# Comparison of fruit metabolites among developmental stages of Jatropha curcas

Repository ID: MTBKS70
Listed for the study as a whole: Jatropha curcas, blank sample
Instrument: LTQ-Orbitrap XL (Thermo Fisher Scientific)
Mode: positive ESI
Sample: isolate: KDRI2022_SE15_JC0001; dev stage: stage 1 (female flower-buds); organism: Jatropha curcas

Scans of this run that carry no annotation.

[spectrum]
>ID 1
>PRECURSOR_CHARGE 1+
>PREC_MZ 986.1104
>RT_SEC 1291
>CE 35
337.0874 : 22; 781.0404 : 46; 798.9276 : 999

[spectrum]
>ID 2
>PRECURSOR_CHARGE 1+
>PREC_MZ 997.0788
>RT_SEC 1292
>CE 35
337.0432 : 400; 338.9737 : 333; 383.0180 : 744; 438.9694 : 940; 463.0439 : 395
466.9275 : 401; 484.9395 : 387; 491.1315 : 999; 499.0536 : 295; 643.0410 : 316

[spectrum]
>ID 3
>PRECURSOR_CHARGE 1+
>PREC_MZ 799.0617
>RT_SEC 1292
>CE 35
245.1173 : 47; 273.1515 : 61; 275.0816 : 37; 319.0247 : 105; 337.0601 : 999
338.0912 : 107; 445.0413 : 39; 463.0287 : 59; 780.9241 : 104; 782.0707 : 29

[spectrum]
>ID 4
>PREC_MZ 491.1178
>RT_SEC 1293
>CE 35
147.0460 : 44; 321.2662 : 118; 326.9872 : 33; 420.2920 : 66; 473.0808 : 999
474.1948 : 336; 475.1911 : 50

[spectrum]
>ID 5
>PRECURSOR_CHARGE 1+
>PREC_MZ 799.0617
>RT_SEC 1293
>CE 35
245.1003 : 34; 273.0780 : 51; 275.0771 : 44; 319.0364 : 98; 337.0256 : 999
338.0330 : 131; 445.0580 : 38; 463.0131 : 58; 780.9682 : 104; 781.9214 : 35

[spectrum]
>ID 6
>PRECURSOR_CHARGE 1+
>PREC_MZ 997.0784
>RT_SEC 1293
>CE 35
337.0203 : 524; 383.0003 : 779; 410.9626 : 321; 438.9558 : 999; 463.0699 : 478
466.9423 : 402; 473.0197 : 371; 484.9182 : 410; 491.0501 : 959; 642.9928 : 425

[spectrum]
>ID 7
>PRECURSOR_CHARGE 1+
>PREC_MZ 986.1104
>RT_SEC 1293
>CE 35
337.0410 : 50; 781.1405 : 49; 798.9374 : 999

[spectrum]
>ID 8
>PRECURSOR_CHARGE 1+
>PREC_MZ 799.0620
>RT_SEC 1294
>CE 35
245.0158 : 38; 273.1161 : 52; 275.0311 : 47; 319.0141 : 108; 337.0425 : 999
338.0709 : 124; 444.9886 : 39; 463.0089 : 53; 780.9647 : 85; 782.0015 : 43

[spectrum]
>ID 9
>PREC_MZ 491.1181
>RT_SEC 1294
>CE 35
147.0745 : 49; 321.1395 : 129; 327.0822 : 44; 392.1812 : 22; 420.2421 : 100
473.0684 : 999; 474.1809 : 447; 475.2500 : 62

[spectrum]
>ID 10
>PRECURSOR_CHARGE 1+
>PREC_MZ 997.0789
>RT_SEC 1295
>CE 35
337.0101 : 384; 339.0692 : 358; 383.0562 : 838; 438.9398 : 974; 463.0847 : 516
466.9451 : 415; 484.9537 : 439; 490.9918 : 999; 499.0315 : 299; 642.9756 : 397

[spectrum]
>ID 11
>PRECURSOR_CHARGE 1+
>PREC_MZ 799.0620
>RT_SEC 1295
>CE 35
245.0575 : 32; 273.0255 : 50; 275.0730 : 46; 301.0752 : 34; 318.9882 : 106
337.0497 : 999; 338.0222 : 149; 463.0654 : 59; 780.9922 : 96; 781.9691 : 35

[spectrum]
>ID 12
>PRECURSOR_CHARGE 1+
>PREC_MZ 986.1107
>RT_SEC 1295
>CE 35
337.0182 : 39; 780.9714 : 51; 798.9038 : 999

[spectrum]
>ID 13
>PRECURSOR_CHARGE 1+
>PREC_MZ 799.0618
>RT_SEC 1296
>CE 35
273.0359 : 56; 275.1008 : 48; 301.0088 : 39; 319.0124 : 109; 337.0303 : 999
338.1160 : 104; 444.9653 : 31; 463.0519 : 50; 780.9761 : 117; 781.9578 : 40

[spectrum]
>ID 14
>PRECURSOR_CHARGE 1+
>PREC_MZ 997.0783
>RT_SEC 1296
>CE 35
337.0274 : 466; 339.0961 : 303; 383.0179 : 725; 411.0427 : 301; 438.9554 : 999
463.0029 : 462; 466.9069 : 406; 484.8994 : 401; 491.0348 : 895; 642.9700 : 385

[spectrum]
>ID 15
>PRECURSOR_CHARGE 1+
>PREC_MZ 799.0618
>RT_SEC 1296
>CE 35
245.0181 : 44; 273.0846 : 51; 275.0960 : 53; 301.0587 : 34; 319.0206 : 107
337.0527 : 999; 338.0728 : 148; 463.0071 : 57; 780.9374 : 117; 782.0343 : 35

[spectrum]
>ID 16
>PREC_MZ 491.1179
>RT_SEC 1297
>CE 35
147.0262 : 51; 321.0941 : 126; 327.0040 : 43; 392.2225 : 21; 420.1905 : 84
473.0959 : 999; 474.1712 : 387; 475.1377 : 72

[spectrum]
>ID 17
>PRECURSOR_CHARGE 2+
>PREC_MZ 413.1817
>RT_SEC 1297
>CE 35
249.0883 : 55; 381.2191 : 58; 390.2710 : 999; 396.2198 : 118; 399.1791 : 330
399.8110 : 55; 404.2593 : 553; 644.1840 : 62; 738.1960 : 217; 739.1606 : 56

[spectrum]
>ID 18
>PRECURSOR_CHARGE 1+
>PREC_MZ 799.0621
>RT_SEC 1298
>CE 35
245.0158 : 33; 273.0428 : 55; 275.1245 : 40; 300.9790 : 44; 319.0201 : 100
337.0162 : 999; 338.1238 : 108; 463.1210 : 61; 780.9760 : 114; 781.9743 : 41

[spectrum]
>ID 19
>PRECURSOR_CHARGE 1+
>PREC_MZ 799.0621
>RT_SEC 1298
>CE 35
245.0642 : 38; 273.0156 : 62; 275.1505 : 55; 301.0115 : 41; 319.0391 : 105
337.0585 : 999; 338.0595 : 123; 445.0137 : 38; 463.0291 : 51; 780.9495 : 105

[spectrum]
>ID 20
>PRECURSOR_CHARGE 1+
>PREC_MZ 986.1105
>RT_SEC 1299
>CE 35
337.1762 : 32; 780.8580 : 38; 799.0365 : 999; 967.4689 : 27

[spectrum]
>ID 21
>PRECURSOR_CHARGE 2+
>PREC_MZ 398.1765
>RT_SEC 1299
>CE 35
219.0495 : 37; 346.7241 : 60; 347.4173 : 37; 369.8669 : 615; 375.1905 : 999
375.8216 : 500; 378.1563 : 39; 384.3844 : 226; 389.3232 : 70; 614.2146 : 89

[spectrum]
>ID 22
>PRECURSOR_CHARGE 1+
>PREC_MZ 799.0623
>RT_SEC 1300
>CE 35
245.0915 : 37; 273.0446 : 54; 275.1613 : 54; 301.1660 : 36; 318.9813 : 105
337.0349 : 999; 338.0599 : 99; 445.0078 : 34; 463.0590 : 59; 781.0414 : 119

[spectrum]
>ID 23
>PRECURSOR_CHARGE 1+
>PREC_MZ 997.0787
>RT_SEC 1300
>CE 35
337.0615 : 492; 383.0555 : 835; 411.0013 : 333; 438.9680 : 999; 463.0726 : 608
466.9538 : 438; 484.9286 : 412; 491.0695 : 896; 498.9490 : 384; 642.9697 : 401

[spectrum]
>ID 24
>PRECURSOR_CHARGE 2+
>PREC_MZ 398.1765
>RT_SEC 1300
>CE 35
182.1293 : 26; 219.0575 : 28; 346.8365 : 56; 369.8092 : 438; 375.3495 : 999
378.2029 : 31; 384.2191 : 132; 384.8723 : 40; 389.0788 : 71; 614.2171 : 69

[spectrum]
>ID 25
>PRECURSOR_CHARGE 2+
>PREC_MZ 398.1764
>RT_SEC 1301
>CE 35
219.1644 : 42; 346.8134 : 72; 369.8322 : 650; 375.2035 : 999; 375.8327 : 589
378.2488 : 48; 384.3566 : 261; 389.3355 : 67; 614.1941 : 102; 615.2327 : 42

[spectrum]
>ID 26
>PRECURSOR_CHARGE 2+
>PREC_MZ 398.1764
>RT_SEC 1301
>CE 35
219.0296 : 35; 346.8441 : 64; 369.6505 : 277; 370.3729 : 158; 375.3868 : 999
376.3457 : 68; 384.1967 : 121; 384.8555 : 60; 389.7539 : 34; 614.2050 : 62

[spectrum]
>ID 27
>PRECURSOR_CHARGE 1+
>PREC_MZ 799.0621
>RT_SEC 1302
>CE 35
245.0217 : 42; 273.0517 : 57; 275.0748 : 46; 301.0181 : 36; 318.9628 : 113
337.0293 : 999; 338.1217 : 104; 463.0432 : 56; 780.0759 : 45; 781.0203 : 121

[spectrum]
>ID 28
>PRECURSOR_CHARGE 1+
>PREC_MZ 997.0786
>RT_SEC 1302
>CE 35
337.0452 : 448; 339.1678 : 328; 383.1356 : 720; 438.8976 : 953; 463.0392 : 478
466.8957 : 398; 485.0256 : 476; 491.0246 : 999; 498.9257 : 315; 643.0283 : 433

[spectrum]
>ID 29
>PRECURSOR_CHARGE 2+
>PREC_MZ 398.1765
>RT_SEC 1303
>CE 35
219.1576 : 24; 347.0222 : 67; 369.7336 : 300; 370.4749 : 125; 375.3801 : 999
376.2624 : 32; 378.2155 : 26; 384.3465 : 165; 389.2816 : 53; 614.2122 : 64

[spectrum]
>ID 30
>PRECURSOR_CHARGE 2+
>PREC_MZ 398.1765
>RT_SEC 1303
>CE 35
219.0632 : 39; 346.8464 : 101; 369.8647 : 638; 370.8769 : 48; 375.1769 : 999
375.8658 : 589; 378.2117 : 42; 384.3672 : 247; 389.1064 : 69; 614.2073 : 95

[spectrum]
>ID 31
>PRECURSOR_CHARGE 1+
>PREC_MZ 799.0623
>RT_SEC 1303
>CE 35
245.0522 : 31; 273.0518 : 62; 275.0239 : 46; 319.0156 : 106; 337.0179 : 999
338.1317 : 95; 445.0453 : 35; 463.0353 : 54; 780.4319 : 37; 781.1426 : 91

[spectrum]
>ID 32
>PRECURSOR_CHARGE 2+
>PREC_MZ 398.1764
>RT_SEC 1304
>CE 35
182.1154 : 23; 219.0599 : 21; 346.8250 : 60; 369.6923 : 267; 370.4215 : 151
375.3677 : 999; 376.2430 : 49; 384.3493 : 149; 389.3492 : 53; 614.2068 : 66

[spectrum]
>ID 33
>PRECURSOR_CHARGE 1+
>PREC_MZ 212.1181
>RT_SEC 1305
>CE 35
94.0008 : 854; 95.0789 : 72; 119.0046 : 999; 120.0573 : 75; 167.1989 : 24
175.0984 : 26; 193.0950 : 92; 195.0472 : 909; 196.1354 : 148

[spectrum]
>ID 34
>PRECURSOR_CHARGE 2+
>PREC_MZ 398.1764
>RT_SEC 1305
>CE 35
219.1592 : 27; 346.8465 : 59; 369.8748 : 404; 370.9117 : 33; 375.3819 : 999
376.3614 : 81; 384.4259 : 189; 389.1736 : 50; 614.1642 : 61; 615.2057 : 24

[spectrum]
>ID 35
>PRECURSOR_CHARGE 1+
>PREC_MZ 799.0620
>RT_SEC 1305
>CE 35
245.1240 : 36; 273.0085 : 64; 275.0536 : 48; 301.1032 : 34; 319.0197 : 109
337.0511 : 999; 338.1101 : 101; 445.0660 : 49; 463.0207 : 54; 781.0510 : 105

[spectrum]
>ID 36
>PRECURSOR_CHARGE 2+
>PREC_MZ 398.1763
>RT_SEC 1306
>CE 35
182.1422 : 25; 219.0177 : 25; 346.7924 : 58; 369.8716 : 401; 375.3883 : 999
376.2819 : 54; 384.1562 : 139; 384.8788 : 62; 389.2657 : 54; 614.1899 : 64

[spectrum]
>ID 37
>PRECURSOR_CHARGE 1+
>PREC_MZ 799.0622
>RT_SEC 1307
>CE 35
245.0909 : 33; 273.0588 : 66; 275.0172 : 49; 319.0471 : 99; 337.0016 : 999
338.0762 : 108; 445.0821 : 36; 463.0885 : 49; 780.8901 : 113; 782.0595 : 34

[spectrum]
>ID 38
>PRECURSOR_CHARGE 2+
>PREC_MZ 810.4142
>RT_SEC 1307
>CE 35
666.0862 : 214; 680.0620 : 798; 681.0859 : 188; 723.1570 : 165; 736.4018 : 999
737.0388 : 865; 788.3354 : 289; 801.7772 : 213; 1164.4531 : 307; 1165.5514 : 190

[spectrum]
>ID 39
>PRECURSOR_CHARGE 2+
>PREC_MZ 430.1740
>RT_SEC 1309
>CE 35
249.0918 : 261; 373.1122 : 155; 398.3670 : 128; 407.2530 : 999; 407.8900 : 487
412.2604 : 233; 416.3722 : 450; 421.3520 : 976; 772.2025 : 623; 773.2257 : 323

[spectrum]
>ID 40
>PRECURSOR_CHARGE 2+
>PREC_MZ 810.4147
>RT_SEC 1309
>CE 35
666.6595 : 147; 679.8518 : 498; 680.5504 : 428; 736.3683 : 999; 737.0626 : 858
788.5759 : 131; 801.8448 : 263; 1164.4819 : 333; 1165.4834 : 177; 1221.4772 : 144

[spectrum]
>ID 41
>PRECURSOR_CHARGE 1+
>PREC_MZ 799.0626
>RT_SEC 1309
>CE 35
235.1351 : 29; 245.0490 : 39; 272.9915 : 59; 275.0134 : 40; 301.0912 : 43
318.9919 : 126; 337.0621 : 999; 445.0060 : 38; 463.1552 : 65; 781.0040 : 115

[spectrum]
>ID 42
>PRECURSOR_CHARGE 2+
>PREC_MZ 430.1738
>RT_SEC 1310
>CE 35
249.1445 : 176; 339.8730 : 82; 373.1493 : 93; 398.4007 : 71; 407.3939 : 999
412.2696 : 177; 416.3968 : 302; 421.3673 : 628; 772.2026 : 411; 773.1984 : 184

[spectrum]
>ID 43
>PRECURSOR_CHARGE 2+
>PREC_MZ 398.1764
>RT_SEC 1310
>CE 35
232.0481 : 238; 259.1355 : 340; 369.8559 : 285; 375.3427 : 827; 384.4201 : 999
537.2264 : 699; 538.2194 : 225; 682.2409 : 626; 710.1893 : 915; 711.2164 : 347

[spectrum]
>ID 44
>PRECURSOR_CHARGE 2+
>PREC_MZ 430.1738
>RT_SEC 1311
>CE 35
249.0657 : 185; 373.1883 : 87; 398.3479 : 90; 407.3940 : 999; 408.3449 : 116
412.1924 : 205; 416.3558 : 368; 421.3324 : 745; 772.1534 : 519; 773.2199 : 223

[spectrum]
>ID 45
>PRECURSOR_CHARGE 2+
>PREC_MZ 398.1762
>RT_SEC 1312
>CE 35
259.1519 : 347; 369.7274 : 275; 375.3239 : 999; 384.2451 : 711; 384.8818 : 394
537.2127 : 764; 682.2175 : 519; 683.1912 : 267; 710.1708 : 875; 711.1956 : 308

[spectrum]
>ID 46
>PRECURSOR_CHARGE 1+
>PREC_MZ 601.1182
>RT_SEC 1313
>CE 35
311.1119 : 311; 329.1288 : 454; 353.1196 : 157; 383.0873 : 296; 413.1324 : 412
431.0829 : 879; 449.1301 : 163; 481.0774 : 999; 535.0858 : 328; 583.0419 : 939

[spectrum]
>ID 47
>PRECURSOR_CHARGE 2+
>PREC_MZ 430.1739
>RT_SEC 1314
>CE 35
211.0683 : 307; 249.1165 : 372; 407.1787 : 999; 407.8621 : 608; 412.2174 : 301
416.5422 : 537; 421.1602 : 713; 421.8182 : 348; 772.1885 : 758; 773.2260 : 307

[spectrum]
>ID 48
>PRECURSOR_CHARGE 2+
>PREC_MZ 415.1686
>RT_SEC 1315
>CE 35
219.1932 : 108; 343.1618 : 91; 367.0981 : 98; 386.8103 : 999; 387.7425 : 92
392.2023 : 767; 392.8466 : 437; 397.0692 : 128; 401.3279 : 135; 430.1792 : 124

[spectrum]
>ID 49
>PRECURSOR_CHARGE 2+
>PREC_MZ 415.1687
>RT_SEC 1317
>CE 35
337.1353 : 160; 343.1150 : 91; 363.8338 : 106; 367.1406 : 237; 378.9505 : 100
386.8860 : 872; 392.3849 : 999; 397.0634 : 298; 401.3641 : 130; 430.1510 : 104

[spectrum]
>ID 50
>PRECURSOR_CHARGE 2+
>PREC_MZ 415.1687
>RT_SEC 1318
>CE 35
219.0530 : 109; 337.1394 : 210; 363.9169 : 115; 367.0987 : 316; 386.8522 : 966
392.3676 : 999; 397.0797 : 340; 401.4128 : 125; 406.3784 : 139; 430.1540 : 134

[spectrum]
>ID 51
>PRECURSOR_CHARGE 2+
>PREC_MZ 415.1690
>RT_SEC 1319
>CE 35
337.0745 : 559; 367.0914 : 809; 379.1076 : 250; 386.6797 : 710; 387.3288 : 387
392.2627 : 957; 392.8705 : 365; 397.0901 : 999; 398.1557 : 175; 401.3952 : 173

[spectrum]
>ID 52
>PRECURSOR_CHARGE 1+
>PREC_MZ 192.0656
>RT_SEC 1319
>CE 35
146.0937 : 139; 173.9650 : 999; 175.0024 : 89

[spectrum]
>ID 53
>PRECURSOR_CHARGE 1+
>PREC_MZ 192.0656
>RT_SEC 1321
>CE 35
146.0108 : 109; 174.0446 : 999; 175.0955 : 58

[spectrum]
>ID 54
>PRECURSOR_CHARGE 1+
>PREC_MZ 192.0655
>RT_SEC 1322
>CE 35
146.0280 : 141; 173.9570 : 999; 175.0609 : 89

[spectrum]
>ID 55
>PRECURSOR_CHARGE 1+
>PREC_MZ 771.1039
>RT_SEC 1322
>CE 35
233.1142 : 331; 243.0662 : 145; 261.0067 : 915; 279.0939 : 662; 305.0585 : 999
413.2266 : 100; 431.0237 : 511; 449.0891 : 200; 600.9771 : 112; 618.6750 : 98

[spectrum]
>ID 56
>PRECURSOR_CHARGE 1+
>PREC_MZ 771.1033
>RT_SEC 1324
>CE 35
233.0673 : 255; 243.1028 : 137; 261.0136 : 640; 279.0604 : 308; 304.9474 : 999
412.9828 : 157; 430.8578 : 613; 449.0303 : 138; 583.1260 : 103; 618.8823 : 99

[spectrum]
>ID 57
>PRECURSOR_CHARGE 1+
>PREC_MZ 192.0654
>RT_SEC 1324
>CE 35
146.0793 : 110; 173.9940 : 999

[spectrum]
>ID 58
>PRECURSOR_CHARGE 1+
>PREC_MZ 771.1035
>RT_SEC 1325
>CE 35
233.0716 : 240; 243.0244 : 102; 261.0295 : 664; 278.8970 : 404; 304.9860 : 999
413.1028 : 143; 430.4237 : 169; 431.0419 : 411; 449.0781 : 88; 583.1210 : 80

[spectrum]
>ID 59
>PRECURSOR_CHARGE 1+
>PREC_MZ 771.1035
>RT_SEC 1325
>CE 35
233.0208 : 192; 243.1123 : 80; 261.0434 : 610; 278.8444 : 437; 304.9236 : 999
305.9875 : 91; 413.0037 : 163; 430.9005 : 523; 448.9735 : 75; 582.8579 : 87

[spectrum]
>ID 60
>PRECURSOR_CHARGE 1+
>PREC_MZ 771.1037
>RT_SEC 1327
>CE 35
233.0700 : 233; 243.0491 : 91; 261.0204 : 627; 278.8293 : 391; 304.9635 : 999
412.9968 : 118; 430.3582 : 113; 430.9738 : 373; 449.0600 : 81; 582.8806 : 95

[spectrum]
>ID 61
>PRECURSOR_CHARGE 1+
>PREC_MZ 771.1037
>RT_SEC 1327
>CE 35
261.1079 : 793; 262.1180 : 471; 278.9882 : 999; 279.9595 : 516; 304.9975 : 650
306.0842 : 319; 430.7773 : 381; 431.9769 : 381; 450.2393 : 294; 602.1131 : 248

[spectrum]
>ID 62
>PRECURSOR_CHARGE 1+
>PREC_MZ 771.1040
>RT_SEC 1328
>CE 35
233.0629 : 310; 243.1172 : 108; 261.1079 : 709; 278.9024 : 511; 305.0843 : 999
413.0514 : 191; 430.1914 : 107; 431.0521 : 486; 449.1727 : 115; 618.7309 : 107

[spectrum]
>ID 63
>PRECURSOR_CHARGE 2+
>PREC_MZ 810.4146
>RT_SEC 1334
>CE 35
679.8815 : 660; 680.5115 : 432; 722.6143 : 289; 736.3360 : 999; 737.0106 : 800
788.1365 : 264; 801.8105 : 605; 1065.5034 : 164; 1164.4678 : 396; 1165.4940 : 219

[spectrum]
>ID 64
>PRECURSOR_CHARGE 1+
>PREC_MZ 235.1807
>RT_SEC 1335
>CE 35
86.0559 : 974; 87.0693 : 448; 151.0627 : 126; 166.0985 : 999; 191.1429 : 77
199.8589 : 41; 206.1091 : 39; 208.9272 : 27; 221.0955 : 55; 227.1630 : 34

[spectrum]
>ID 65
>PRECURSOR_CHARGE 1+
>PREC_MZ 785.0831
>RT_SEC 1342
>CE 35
233.1110 : 95; 261.0320 : 419; 279.0080 : 250; 303.0453 : 467; 318.9804 : 399
337.0226 : 999; 338.1240 : 126; 445.0296 : 426; 463.1524 : 117; 615.0314 : 133

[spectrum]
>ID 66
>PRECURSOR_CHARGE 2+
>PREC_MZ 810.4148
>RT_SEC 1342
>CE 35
666.1063 : 130; 680.0854 : 463; 722.6660 : 120; 736.6616 : 999; 788.1207 : 126
801.7787 : 289; 802.5494 : 82; 1164.4336 : 204; 1165.5122 : 89; 1221.5801 : 89

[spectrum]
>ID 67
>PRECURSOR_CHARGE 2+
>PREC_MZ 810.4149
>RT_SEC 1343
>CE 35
666.1479 : 136; 679.9977 : 534; 681.0213 : 118; 722.5746 : 148; 736.5612 : 999
737.5295 : 249; 787.8165 : 119; 802.0085 : 137; 1164.4331 : 195; 1165.5547 : 120

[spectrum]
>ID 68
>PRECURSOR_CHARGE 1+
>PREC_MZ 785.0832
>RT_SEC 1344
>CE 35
260.9831 : 502; 279.0828 : 193; 319.0991 : 316; 337.0565 : 999; 403.0616 : 113
427.0266 : 145; 445.0172 : 483; 462.9283 : 135; 614.9462 : 250; 632.9904 : 117

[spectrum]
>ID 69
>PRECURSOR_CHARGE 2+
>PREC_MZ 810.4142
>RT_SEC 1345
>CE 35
665.7877 : 133; 666.6172 : 132; 680.0784 : 779; 736.3047 : 851; 737.1204 : 999
788.1044 : 259; 801.7659 : 267; 1164.4503 : 311; 1165.4613 : 204; 1221.5012 : 135

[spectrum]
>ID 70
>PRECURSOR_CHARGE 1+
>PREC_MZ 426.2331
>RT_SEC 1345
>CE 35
132.9488 : 44; 181.0933 : 43; 211.1156 : 259; 229.1460 : 169; 241.1091 : 46
247.0569 : 264; 258.7796 : 398; 277.1685 : 462; 294.8677 : 999; 407.7507 : 89

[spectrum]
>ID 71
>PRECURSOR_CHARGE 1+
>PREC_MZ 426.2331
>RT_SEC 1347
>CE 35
181.1594 : 64; 211.0757 : 346; 229.1232 : 174; 241.1452 : 58; 247.0668 : 359
257.9813 : 76; 258.8262 : 426; 277.1711 : 599; 295.1111 : 999; 408.6543 : 320

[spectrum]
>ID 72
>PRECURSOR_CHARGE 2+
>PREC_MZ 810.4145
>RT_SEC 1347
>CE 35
679.7581 : 566; 680.5052 : 502; 736.3398 : 999; 737.0329 : 735; 788.0481 : 268
802.0496 : 660; 1065.5083 : 165; 1164.4532 : 347; 1165.4683 : 196; 1221.4778 : 150

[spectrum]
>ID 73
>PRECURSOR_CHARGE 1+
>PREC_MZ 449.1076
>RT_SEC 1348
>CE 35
287.1347 : 999; 288.1495 : 84; 431.1305 : 41

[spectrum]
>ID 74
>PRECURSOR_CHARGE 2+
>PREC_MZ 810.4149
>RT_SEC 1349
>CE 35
679.9153 : 316; 680.5399 : 294; 722.6597 : 137; 736.5897 : 999; 737.6844 : 169
788.5684 : 82; 801.9306 : 150; 1065.4633 : 86; 1164.4724 : 168; 1165.5149 : 110

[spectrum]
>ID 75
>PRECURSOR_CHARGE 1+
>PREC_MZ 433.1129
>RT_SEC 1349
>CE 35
313.1613 : 83; 314.1914 : 200; 338.1797 : 174; 367.2570 : 94; 368.1557 : 422
380.1216 : 121; 397.3011 : 68; 398.1318 : 249; 415.3257 : 285; 416.1235 : 999

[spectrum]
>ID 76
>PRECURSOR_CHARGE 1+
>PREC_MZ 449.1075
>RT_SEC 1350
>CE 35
287.1294 : 999; 288.1373 : 105

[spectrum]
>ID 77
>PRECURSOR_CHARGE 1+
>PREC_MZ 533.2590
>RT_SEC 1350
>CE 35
163.0250 : 203; 191.1530 : 147; 209.1314 : 775; 227.0514 : 119; 288.9741 : 158
306.9084 : 999; 479.2968 : 103; 497.1576 : 549; 514.3389 : 169; 515.0568 : 518

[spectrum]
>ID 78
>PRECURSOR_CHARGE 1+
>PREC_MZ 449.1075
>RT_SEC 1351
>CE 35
287.0933 : 422; 288.1205 : 999; 432.1878 : 23

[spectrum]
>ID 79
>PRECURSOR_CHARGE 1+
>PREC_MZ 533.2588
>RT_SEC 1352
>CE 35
162.9943 : 224; 191.0970 : 156; 209.0547 : 956; 226.9288 : 122; 288.9852 : 212
306.3247 : 196; 306.9928 : 999; 497.1052 : 611; 514.2862 : 170; 515.0299 : 626

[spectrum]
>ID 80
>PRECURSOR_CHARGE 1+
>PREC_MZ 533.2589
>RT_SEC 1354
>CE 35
163.0745 : 186; 191.1066 : 165; 209.1432 : 914; 227.0006 : 158; 289.0181 : 189
306.3027 : 133; 306.9701 : 999; 479.2395 : 116; 497.0320 : 738; 514.9047 : 801

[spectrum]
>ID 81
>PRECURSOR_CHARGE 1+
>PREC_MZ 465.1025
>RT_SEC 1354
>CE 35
303.0974 : 999

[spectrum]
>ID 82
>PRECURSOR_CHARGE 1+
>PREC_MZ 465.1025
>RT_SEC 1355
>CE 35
303.0986 : 999; 445.0927 : 40

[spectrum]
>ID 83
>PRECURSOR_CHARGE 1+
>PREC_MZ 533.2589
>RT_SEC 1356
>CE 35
162.9752 : 235; 191.1813 : 164; 209.0933 : 936; 289.0864 : 166; 306.3183 : 151
306.9920 : 999; 479.2173 : 147; 496.9927 : 779; 514.3110 : 131; 514.9999 : 784

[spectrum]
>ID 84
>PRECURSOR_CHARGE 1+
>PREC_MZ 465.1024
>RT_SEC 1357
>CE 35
303.1047 : 999; 445.0766 : 42

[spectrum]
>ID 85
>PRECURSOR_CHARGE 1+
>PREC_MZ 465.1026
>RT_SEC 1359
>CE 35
303.0826 : 999; 397.0646 : 21; 445.0779 : 56

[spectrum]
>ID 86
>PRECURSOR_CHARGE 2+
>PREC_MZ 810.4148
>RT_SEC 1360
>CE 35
679.7941 : 543; 680.4699 : 514; 722.6069 : 237; 736.2830 : 999; 736.9703 : 988
788.0911 : 290; 802.0715 : 657; 1065.4714 : 189; 1164.4919 : 376; 1165.5378 : 209

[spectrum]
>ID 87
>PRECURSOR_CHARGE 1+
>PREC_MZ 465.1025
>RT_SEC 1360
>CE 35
303.0999 : 999; 397.0504 : 21; 445.0744 : 70; 446.1191 : 20

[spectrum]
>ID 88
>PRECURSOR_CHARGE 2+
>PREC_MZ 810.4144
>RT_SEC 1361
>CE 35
666.0622 : 109; 680.0469 : 477; 681.0405 : 128; 722.6652 : 133; 736.5930 : 999
737.6104 : 149; 788.0980 : 173; 801.8134 : 111; 1164.4066 : 172; 1165.5032 : 123

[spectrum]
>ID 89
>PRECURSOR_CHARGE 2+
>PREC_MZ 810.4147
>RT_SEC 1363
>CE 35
666.1398 : 156; 680.0644 : 516; 681.0137 : 136; 722.6120 : 136; 736.5591 : 999
737.4996 : 198; 787.8627 : 113; 802.1664 : 130; 1164.4651 : 205; 1165.4290 : 138

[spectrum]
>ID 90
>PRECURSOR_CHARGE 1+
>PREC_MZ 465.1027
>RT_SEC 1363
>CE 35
303.1059 : 999; 446.0356 : 45; 447.0399 : 45

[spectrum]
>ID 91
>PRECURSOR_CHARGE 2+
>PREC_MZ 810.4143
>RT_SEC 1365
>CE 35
666.0617 : 121; 679.8039 : 266; 680.4836 : 306; 723.1067 : 86; 736.5860 : 999
737.6268 : 163; 788.1337 : 158; 801.8760 : 138; 1164.4890 : 190; 1165.5127 : 100

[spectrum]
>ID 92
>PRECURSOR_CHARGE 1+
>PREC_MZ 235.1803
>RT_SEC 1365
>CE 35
86.0770 : 922; 87.1061 : 469; 151.0366 : 132; 166.0669 : 999; 221.1448 : 31

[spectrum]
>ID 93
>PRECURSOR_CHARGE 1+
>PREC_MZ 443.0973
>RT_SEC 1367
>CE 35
139.0305 : 90; 151.0123 : 211; 153.0087 : 81; 273.0256 : 999; 291.0996 : 69
305.0728 : 49; 316.9346 : 34; 425.2590 : 50

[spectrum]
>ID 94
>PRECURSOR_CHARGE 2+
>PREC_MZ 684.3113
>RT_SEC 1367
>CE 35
568.7316 : 36; 618.3183 : 999; 630.3429 : 23; 639.3793 : 260; 657.4069 : 62
910.2294 : 80; 1023.3041 : 34; 1235.4144 : 54

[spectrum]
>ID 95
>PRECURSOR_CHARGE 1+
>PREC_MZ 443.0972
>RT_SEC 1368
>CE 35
139.0435 : 108; 151.0439 : 205; 152.9918 : 137; 272.9982 : 999; 275.0122 : 23
291.0610 : 80; 304.9448 : 89; 317.0527 : 37; 425.1198 : 57

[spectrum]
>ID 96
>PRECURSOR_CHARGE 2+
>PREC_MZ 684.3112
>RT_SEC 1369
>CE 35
568.7442 : 36; 618.2311 : 999; 618.9517 : 658; 619.8986 : 39; 639.4954 : 329
640.4080 : 39; 657.5884 : 81; 910.3024 : 99; 911.2874 : 47; 1235.3450 : 50

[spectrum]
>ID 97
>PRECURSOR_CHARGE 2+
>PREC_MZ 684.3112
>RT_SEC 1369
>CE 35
568.9610 : 47; 617.3808 : 40; 618.4801 : 999; 619.4390 : 177; 639.5190 : 228
640.4689 : 40; 657.5522 : 55; 910.2292 : 49; 911.2964 : 35; 1235.4261 : 32

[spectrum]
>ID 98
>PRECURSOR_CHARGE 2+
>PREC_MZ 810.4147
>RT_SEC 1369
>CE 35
666.0696 : 243; 680.0649 : 999; 722.6052 : 236; 736.3010 : 951; 736.9672 : 931
788.1044 : 254; 802.1677 : 670; 1164.4608 : 413; 1165.4556 : 231; 1221.4927 : 156

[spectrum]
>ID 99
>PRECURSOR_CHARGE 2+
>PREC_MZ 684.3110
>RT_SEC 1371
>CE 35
617.6395 : 304; 618.3150 : 999; 618.9670 : 921; 639.2236 : 243; 639.9356 : 266
657.5704 : 77; 910.2512 : 93; 911.2127 : 82; 1235.3541 : 70; 1236.3901 : 52

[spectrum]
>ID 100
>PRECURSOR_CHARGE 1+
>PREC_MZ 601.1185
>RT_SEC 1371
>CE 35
299.0848 : 156; 329.1051 : 235; 330.1143 : 49; 365.0862 : 75; 383.0341 : 999
384.0703 : 174; 395.1152 : 218; 413.0383 : 246; 583.0258 : 559; 584.1503 : 110

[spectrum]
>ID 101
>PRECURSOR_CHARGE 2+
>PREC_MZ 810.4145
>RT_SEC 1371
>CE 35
679.8414 : 506; 680.5408 : 403; 722.3997 : 165; 736.3565 : 999; 737.0062 : 756
788.5082 : 171; 801.8224 : 528; 1065.4077 : 148; 1164.4824 : 310; 1165.5734 : 182

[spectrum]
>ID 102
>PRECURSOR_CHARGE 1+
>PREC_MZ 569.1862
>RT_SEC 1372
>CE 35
431.1252 : 104; 449.0730 : 105; 455.0463 : 50; 461.0253 : 55; 485.0583 : 81
497.1210 : 82; 515.1288 : 137; 533.0635 : 999; 550.9988 : 959

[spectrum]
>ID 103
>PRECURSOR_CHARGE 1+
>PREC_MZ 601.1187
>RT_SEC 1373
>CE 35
299.0776 : 168; 329.1246 : 277; 365.0789 : 89; 383.0384 : 999; 384.1221 : 204
395.0984 : 236; 396.1619 : 41; 413.0248 : 230; 582.9454 : 547; 584.0393 : 121

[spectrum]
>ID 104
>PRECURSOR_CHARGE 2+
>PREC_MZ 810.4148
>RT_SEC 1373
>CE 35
666.0521 : 118; 679.8462 : 325; 680.6414 : 301; 722.6877 : 131; 736.5712 : 999
737.5258 : 198; 788.1076 : 140; 801.7177 : 124; 1164.4906 : 178; 1165.4833 : 118

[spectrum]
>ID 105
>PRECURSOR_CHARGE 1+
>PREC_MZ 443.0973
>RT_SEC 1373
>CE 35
138.9656 : 328; 151.0468 : 137; 153.0055 : 999; 165.1247 : 51; 273.0066 : 853
274.9876 : 107; 291.0595 : 247; 304.9991 : 636; 316.7547 : 95; 425.0251 : 344

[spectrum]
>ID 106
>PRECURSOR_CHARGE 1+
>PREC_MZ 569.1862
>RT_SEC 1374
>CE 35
431.1020 : 101; 449.0331 : 97; 455.1635 : 52; 461.0792 : 53; 485.0127 : 78
497.1732 : 74; 515.0664 : 127; 533.0519 : 999; 550.9780 : 909

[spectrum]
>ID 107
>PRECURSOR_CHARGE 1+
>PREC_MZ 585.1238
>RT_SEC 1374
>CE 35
295.1440 : 363; 313.0895 : 586; 367.1291 : 334; 379.1071 : 198; 397.1345 : 491
415.1156 : 999; 416.1417 : 224; 465.0779 : 919; 466.1163 : 234; 567.0923 : 430

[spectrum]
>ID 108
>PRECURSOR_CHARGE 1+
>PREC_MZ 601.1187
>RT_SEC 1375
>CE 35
299.0917 : 159; 329.1002 : 241; 365.0971 : 70; 383.0833 : 999; 384.1907 : 164
395.0905 : 239; 413.0322 : 258; 431.0872 : 44; 583.0195 : 552; 584.0711 : 117

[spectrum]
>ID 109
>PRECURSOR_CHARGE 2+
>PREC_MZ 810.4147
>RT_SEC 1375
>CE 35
665.8942 : 192; 680.0530 : 928; 722.6290 : 250; 736.3337 : 999; 737.0170 : 795
788.1194 : 285; 801.7525 : 555; 802.4473 : 170; 1164.4554 : 361; 1165.5125 : 204

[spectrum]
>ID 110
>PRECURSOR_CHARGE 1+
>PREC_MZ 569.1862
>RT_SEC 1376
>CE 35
431.1517 : 96; 449.1427 : 101; 455.0675 : 51; 461.1293 : 42; 485.1945 : 72
497.1129 : 72; 515.0305 : 155; 533.0353 : 999; 550.9534 : 931

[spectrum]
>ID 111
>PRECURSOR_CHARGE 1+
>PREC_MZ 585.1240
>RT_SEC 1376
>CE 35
295.1178 : 331; 313.1309 : 563; 337.0753 : 198; 367.1227 : 330; 397.1426 : 481
415.1071 : 999; 416.1984 : 218; 465.0679 : 917; 466.1161 : 235; 567.1136 : 425

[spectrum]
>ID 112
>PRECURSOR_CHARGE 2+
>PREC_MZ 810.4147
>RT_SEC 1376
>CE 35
666.1003 : 123; 679.8062 : 298; 680.5318 : 297; 736.6025 : 999; 737.5457 : 198
788.6251 : 103; 801.7770 : 164; 1065.3801 : 98; 1164.4451 : 165; 1165.5117 : 116

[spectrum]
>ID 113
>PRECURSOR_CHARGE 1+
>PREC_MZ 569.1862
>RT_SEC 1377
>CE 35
334.3193 : 67; 432.2650 : 82; 456.1669 : 46; 486.1389 : 88; 498.2347 : 47
516.1323 : 140; 534.1404 : 999; 541.5239 : 153; 551.4708 : 155; 552.0897 : 706

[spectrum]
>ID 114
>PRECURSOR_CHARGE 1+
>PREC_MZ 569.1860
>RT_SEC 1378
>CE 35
431.0946 : 110; 449.0939 : 96; 455.2739 : 49; 461.0682 : 45; 485.0739 : 78
497.0580 : 75; 515.0838 : 150; 533.0292 : 999; 550.9759 : 946

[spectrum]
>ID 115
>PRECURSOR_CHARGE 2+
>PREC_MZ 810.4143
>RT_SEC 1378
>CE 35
665.8522 : 144; 680.0895 : 886; 723.1252 : 142; 736.3243 : 972; 737.0632 : 999
788.0886 : 305; 801.8604 : 280; 1164.4938 : 358; 1165.5315 : 198; 1221.4932 : 154

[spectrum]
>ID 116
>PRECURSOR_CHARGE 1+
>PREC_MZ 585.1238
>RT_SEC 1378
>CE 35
295.1097 : 371; 313.0825 : 528; 367.1429 : 368; 379.0930 : 183; 397.1138 : 465
415.1239 : 999; 416.0755 : 206; 465.0975 : 865; 466.2175 : 194; 567.0712 : 386

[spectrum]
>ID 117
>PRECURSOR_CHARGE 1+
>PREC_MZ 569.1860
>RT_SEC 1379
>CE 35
334.2552 : 195; 408.2836 : 94; 432.1068 : 100; 449.9857 : 95; 486.1811 : 74
515.9963 : 149; 534.0414 : 999; 541.5659 : 119; 551.3848 : 88; 552.1158 : 879

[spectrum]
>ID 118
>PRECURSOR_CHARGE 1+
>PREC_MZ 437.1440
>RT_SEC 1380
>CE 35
275.1072 : 44; 299.1849 : 25; 317.1388 : 247; 341.1642 : 150; 353.1144 : 32
371.0842 : 59; 383.0924 : 179; 401.0883 : 98; 418.9960 : 999; 420.0187 : 24
